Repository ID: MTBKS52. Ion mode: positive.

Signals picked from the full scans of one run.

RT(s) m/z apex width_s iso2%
1002 391.281 6.9e2 4 -
1002 414.271 2.6e2 5 -
1002 392.290 2.1e2 3 -
1002 149.023 2.0e2 4 -
1002 803.538 1.9e2 3 -
1002 436.343 1.1e2 3 -
1002 279.163 9.0e1 2 -
1002 167.035 6.2e1 3 -
1002 648.639 5.7e1 4 -
1003 636.634 5.9e1 4 -
1004 393.295 2.8e2 5 -
1004 371.309 7.0e1 4 -
1004 632.609 5.7e1 4 -
1005 610.181 7.8e1 8 -
1005 580.580 6.4e1 7 -
1005 618.594 6.1e1 5 -
1006 620.595 6.2e1 4 -
1006 604.580 6.1e1 7 -
1008 636.625 6.1e1 9 -
1009 566.559 6.4e1 22 -
1011 604.564 6.5e1 5 -
1014 596.600 6.2e1 6 -
1015 391.278 7.4e1 3 -
1015 592.571 7.2e1 2 -
1016 606.592 7.0e1 6 -
1017 536.169 7.0e1 5 -
1018 606.580 7.7e1 6 -
1019 580.568 7.0e1 4 -
1019 590.549 6.5e1 5 -
1020 623.614 5.8e1 15 -
1020 610.606 5.8e1 4 -
1020 620.594 7.4e1 10 -
1020 602.550 5.7e1 12 -
1021 648.626 6.5e1 20 -
1021 636.633 7.3e1 5 -
1021 579.558 5.8e1 5 -
1022 250.179 1.9e2 4 -
1022 228.199 1.5e2 3 -
1022 266.172 1.0e2 4 -
1022 590.561 6.8e1 4 -
1023 339.337 1.5e3 5 -
1023 675.669 4.6e2 3 18
1023 338.782 3.4e2 2 -
1023 338.866 2.6e2 2 -
1023 340.356 2.0e2 4 -
1023 406.331 1.3e2 4 -
1023 608.604 8.0e1 18 -
1023 697.656 5.8e1 3 -
1023 321.315 2.5e2 3 -
1024 312.330 1.2e2 3 -
1024 664.657 7.1e1 8 -
1024 580.571 9.1e1 7 -
1024 660.639 6.1e1 5 -
1025 564.549 6.7e1 7 -
1025 576.542 6.2e1 13 -
1025 638.629 8.0e1 5 -
1025 621.597 7.5e1 18 -
1025 646.615 7.1e1 14 -
1025 651.630 6.3e1 5 -
1025 591.547 6.0e1 3 -
1026 610.607 8.6e1 4 -
1026 595.600 5.8e1 4 -
1026 634.616 1.1e2 59 -
1026 620.604 9.5e1 7 -
1026 649.635 7.3e1 8 -
1026 568.575 6.6e1 20 -
1027 592.568 9.7e1 6 -
1027 622.619 8.4e1 11 -
1027 632.599 8.3e1 15 -
1027 678.668 6.5e1 3 -
1027 620.594 1.1e2 5 -
1027 624.628 7.4e1 12 -
1027 593.567 6.4e1 28 -
1027 595.580 6.3e1 6 -
1027 603.555 5.7e1 6 -
1028 662.644 9.0e1 19 -
1028 590.556 8.3e1 7 -
1028 630.588 7.0e1 7 -
1028 581.570 5.8e1 13 -
1028 606.588 9.7e1 20 -
1028 604.572 9.5e1 24 -
1028 596.601 8.9e1 19 -
1028 658.601 7.7e1 7 -
1028 692.686 6.3e1 10 -
1029 652.656 7.7e1 6 -
1029 660.615 8.6e1 6 -
1029 633.604 6.9e1 18 -
1030 578.558 8.5e1 10 -
1030 602.555 6.4e1 8 -
1030 536.511 6.3e1 24 -
1030 702.654 6.1e1 4 -
1030 672.626 5.7e1 7 -
1030 648.631 9.3e1 17 -
1030 554.557 6.4e1 33 -
1030 182.190 6.0e1 3 -
1030 631.584 6.0e1 14 -
1031 594.587 9.4e1 15 -
1031 566.561 8.9e1 6 -
1031 632.607 8.6e1 10 -
1031 638.636 7.4e1 3 -
1031 674.642 7.3e1 12 -
1031 668.633 6.8e1 4 -
1031 636.626 9.7e1 19 -
1031 577.539 6.7e1 25 -
1031 591.556 6.5e1 9 -
1031 645.598 6.3e1 5 -
1032 592.573 9.5e1 31 -
1032 644.598 7.0e1 22 -
1032 647.611 6.7e1 21 -
1033 564.538 7.9e1 11 -
1033 664.646 8.0e1 5 -
1033 616.567 7.6e1 15 -
1033 607.584 7.5e1 22 -
1033 609.602 7.1e1 6 -
1033 579.547 7.1e1 5 -
1034 550.525 7.5e1 20 -
1034 619.576 7.1e1 6 -
1034 652.660 6.6e1 8 -
1034 649.628 6.5e1 6 -
1035 552.542 7.7e1 10 -
1035 617.565 6.1e1 26 -
1035 580.575 9.1e1 7 -
1035 650.640 8.4e1 28 -
1035 676.656 6.8e1 3 -
1036 638.641 7.7e1 5 -
1037 630.578 6.9e1 12 -
1037 687.426 6.8e1 2 -
1037 686.645 5.8e1 7 -
1038 737.549 7.7e1 7 -
1038 672.630 5.8e1 11 -
1038 764.526 9.1e2 7 13
1038 763.511 4.8e2 7 -
1038 747.520 1.6e2 7 28
1038 680.478 1.4e2 7 -
1038 736.537 1.4e2 7 -
1038 665.455 7.8e1 6 -
1038 621.605 7.5e1 5 -
1038 624.633 6.2e1 4 -
1039 750.514 1.9e3 7 13
1039 685.430 6.3e2 7 -
1039 694.491 5.8e2 7 16
1039 649.639 6.2e1 5 -
1039 708.505 1.0e3 6 14
1039 663.450 4.9e2 7 -
1039 742.489 2.8e2 7 -
1039 701.406 6.7e1 9 -
1039 582.597 6.4e1 4 -
1040 753.522 7.5e1 5 -
1040 552.537 6.1e1 8 -
1040 538.529 5.9e1 21 -
1041 550.519 6.2e1 6 -
1042 579.553 5.8e1 11 -
1042 672.619 5.7e1 6 -
1042 536.503 6.6e1 11 -
1042 609.594 6.5e1 8 -
1043 660.632 7.7e1 15 -
1043 619.580 6.3e1 10 -
1043 574.518 6.3e1 12 -
1043 652.646 7.6e1 4 -
1043 605.558 6.5e1 4 -
1043 562.523 6.3e1 27 -
1044 666.656 6.9e1 3 -
1044 623.613 6.3e1 5 -
1044 591.555 6.2e1 6 -
1044 610.606 9.1e1 10 -
1044 566.558 8.6e1 10 -
1044 688.652 5.9e1 17 -
1045 650.645 8.6e1 8 -
1045 594.579 8.4e1 4 -
1045 602.547 7.1e1 12 -
1045 588.533 6.1e1 3 -
1045 663.634 6.1e1 5 -
1045 607.588 7.2e1 6 -
1045 635.622 6.4e1 3 -
1045 603.552 6.4e1 5 -
1045 565.534 6.0e1 4 -
1046 580.566 8.2e1 10 -
1046 552.549 7.6e1 4 -
1046 692.676 6.6e1 5 -
1046 619.593 6.1e1 5 -
1046 595.589 6.0e1 6 -
1046 660.620 7.9e1 5 -
1046 672.616 7.4e1 6 -
1046 605.571 7.2e1 13 -
1046 652.656 6.8e1 5 -
1046 560.504 5.7e1 4 -
1047 638.638 6.8e1 3 -
1047 686.634 6.1e1 14 -
1047 636.622 1.0e2 12 -
1047 626.591 6.6e1 4 -
1047 602.556 6.0e1 4 -
1047 593.576 6.0e1 5 -
1047 659.602 6.0e1 5 -
1048 594.589 9.4e1 16 -
1048 633.592 7.1e1 18 -
1048 624.622 8.4e1 9 -
1048 678.655 7.0e1 4 -
1048 644.589 6.8e1 14 -
1048 706.683 6.3e1 7 -
1048 538.518 6.0e1 7 -
1048 651.644 5.9e1 6 -
1048 536.510 5.8e1 12 -
1049 606.578 9.5e1 9 -
1049 580.575 8.8e1 4 -
1049 576.538 7.5e1 17 -
1049 663.450 6.0e1 4 -
1049 550.523 6.0e1 12 -
1049 608.601 1.1e2 26 -
1049 607.581 7.4e1 18 -
1049 635.611 6.6e1 4 -
1050 797.508 2.6e2 3 -
1050 798.523 1.4e2 3 -
1050 618.585 8.9e1 26 -
1050 646.606 8.8e1 7 -
1050 630.577 7.6e1 11 -
1050 637.630 5.7e1 5 -
1050 620.601 1.0e2 24 -
1050 622.613 9.6e1 27 -
1050 632.599 9.0e1 13 -
1050 596.598 8.3e1 9 -
1050 552.533 7.2e1 4 -
1051 638.637 7.4e1 7 -
1051 649.631 6.9e1 9 -
1051 591.555 6.9e1 8 -
1051 708.518 6.8e1 6 -
1051 658.616 6.3e1 8 -
1051 595.588 6.0e1 3 -
1051 590.553 7.9e1 26 -
1051 660.617 7.7e1 8 -
1051 616.574 6.6e1 3 -
1052 602.558 6.3e1 9 -
1052 648.623 9.6e1 10 -
1052 610.600 9.2e1 7 -
1052 631.586 5.7e1 9 -
1053 662.641 8.4e1 15 -
1053 645.586 5.9e1 3 -
1053 603.547 5.9e1 8 -
1053 610.622 6.7e1 4 -
1053 642.580 5.8e1 17 -
1054 595.581 5.9e1 7 -
1054 604.571 8.6e1 19 -
1054 664.655 7.8e1 4 -
1054 624.625 7.3e1 6 -
1055 201.233 1.0e2 3 -
1055 172.192 6.3e1 3 -
1055 171.184 4.0e2 3 -
1055 100.112 2.1e2 3 -
1055 103.957 1.9e2 6 -
1055 128.144 6.5e1 3 -
1055 576.544 6.0e1 4 -
1056 582.582 6.7e1 7 -
1056 678.659 7.8e1 10 -
1056 688.639 7.3e1 4 -
1057 652.640 6.6e1 4 -
1058 750.529 8.7e1 6 -
1058 680.661 6.9e1 7 -
1058 226.954 6.6e1 9 -
1058 706.684 6.2e1 7 -
1059 636.629 9.7e1 11 -
1059 635.604 8.2e1 7 -
1059 618.584 8.1e1 4 -
1059 576.541 7.1e1 5 -
1059 538.524 6.2e1 5 -
1059 663.637 6.9e1 7 -
1059 692.690 6.6e1 5 -
1060 682.632 6.2e1 6 -
1060 574.521 6.2e1 11 -
1060 645.593 5.9e1 9 -
1060 700.638 5.7e1 4 -
1060 566.553 9.2e1 23 -
1060 690.658 6.9e1 5 -
1061 610.611 7.7e1 6 -
1061 644.587 6.5e1 9 -
1061 664.660 8.1e1 4 -
1061 579.552 7.1e1 11 -
1061 704.663 6.0e1 4 -
1062 606.587 9.9e1 9 -
1062 594.586 9.1e1 8 -
1062 590.563 8.1e1 5 -
1062 637.623 7.7e1 9 -
1062 621.596 7.7e1 14 -
1062 564.539 7.7e1 24 -
1062 676.657 7.6e1 9 -
1062 576.531 7.6e1 7 -
1062 593.568 7.3e1 19 -
1062 609.597 6.8e1 10 -
1062 663.648 6.5e1 5 -
1062 674.640 7.6e1 31 -
1062 624.630 7.5e1 7 -
1062 659.620 6.0e1 6 -
1063 647.606 7.2e1 13 -
1063 562.535 6.6e1 4 -
1063 536.504 5.7e1 4 -
1063 623.609 7.2e1 6 -
1063 659.604 6.4e1 13 -
1063 602.546 5.8e1 9 -
1064 554.558 6.8e1 11 -
1064 666.660 6.8e1 8 -
1064 565.546 6.3e1 6 -
1064 617.560 6.3e1 5 -
1064 673.615 6.0e1 7 -
1064 688.654 6.0e1 9 -
1065 608.605 1.1e2 4 -
1065 596.600 8.7e1 4 -
1065 605.569 8.1e1 10 -
1065 619.583 8.1e1 9 -
1065 635.616 7.4e1 8 -
1065 630.582 6.6e1 7 -
1065 675.638 6.6e1 4 -
1065 576.546 6.5e1 4 -
1065 646.613 9.1e1 4 -
1065 662.643 8.8e1 4 -
1065 621.604 7.6e1 5 -
1065 602.555 6.1e1 7 -
1065 563.519 6.1e1 4 -
1065 581.572 5.8e1 5 -
1066 592.571 1.0e2 15 -
1066 620.594 9.4e1 10 -
1066 578.555 9.1e1 28 -
1066 648.632 8.6e1 7 -
1066 552.541 8.1e1 15 -
1066 607.591 7.9e1 11 -
1066 633.599 7.4e1 6 -
1066 619.574 7.1e1 8 -
1066 658.599 6.6e1 9 -
1066 617.569 6.5e1 6 -
1066 580.568 8.6e1 8 -
1066 590.551 8.2e1 7 -
1066 678.672 7.4e1 8 -
1066 568.573 7.2e1 10 -
1066 616.562 7.0e1 3 -
1066 663.629 6.8e1 4 -
1066 581.564 6.0e1 7 -
1066 640.594 6.0e1 5 -
1066 562.526 5.9e1 5 -
1067 103.955 1.8e2 4 -
1067 631.582 7.1e1 11 -
1068 144.980 4.8e2 14 -
1068 146.981 2.7e2 16 -
1068 486.818 1.4e2 6 -
1069 458.825 1.5e2 2 -
1069 445.798 1.4e2 2 -
1069 487.825 1.1e2 4 -
1069 527.845 8.8e1 4 -
1069 149.955 3.6e2 2 -
1069 490.818 3.3e2 2 -
1069 453.789 2.2e2 3 -
1069 151.952 2.1e2 2 -
1069 117.961 7.3e1 2 -
1070 243.887 1.7e2 5 -
1070 115.966 1.5e2 3 -
1070 284.913 1.0e2 3 -
1070 165.986 7.7e1 6 -
1070 286.894 6.3e1 4 -
1070 271.889 6.2e1 4 -
1071 241.883 4.7e2 6 -
1071 282.912 9.9e1 5 -
1071 239.891 6.6e1 7 -
1072 242.886 9.7e1 4 -
1073 213.890 8.9e1 6 -
1073 111.985 7.2e1 5 -
1073 341.811 6.7e1 6 -
1073 253.912 6.5e1 5 -
1074 172.956 9.7e1 2 -
1074 131.933 8.3e1 5 -
1077 158.960 5.0e2 18 -
1077 128.953 2.0e2 21 -
1077 111.980 1.2e2 10 -
1077 159.966 8.4e1 7 -
1077 169.979 7.5e1 10 -
1078 147.969 7.2e1 11 -
1078 110.018 2.1e2 13 -
1078 408.793 7.4e1 4 -
1078 171.994 6.6e1 14 -
1079 130.967 2.9e2 20 -
1079 182.983 1.9e2 13 -
1079 275.891 6.8e1 13 -
1080 159.971 7.5e1 5 -
1081 113.961 6.1e2 31 -
1081 114.968 8.0e1 19 -
1082 154.991 1.7e2 17 -
1082 258.886 1.7e2 27 -
1082 111.976 1.0e2 11 -
1082 453.779 7.3e1 6 -
1083 159.968 6.2e1 3 -
1084 287.890 9.4e1 9 -
1085 363.792 6.4e1 15 -
1086 246.864 1.6e2 8 -
1086 408.787 8.6e1 18 -
1088 139.963 6.2e1 10 -
1090 246.862 1.9e2 11 -
1091 139.966 7.6e1 23 -
1092 141.956 6.4e2 47 -
1092 142.963 8.1e1 22 -
1093 246.865 1.6e2 10 -
1098 142.961 6.1e1 3 -
1101 182.986 7.1e1 5 -
1103 142.960 6.0e1 9 -
1108 130.965 6.6e1 8 -
1122 118.944 8.1e1 57 -
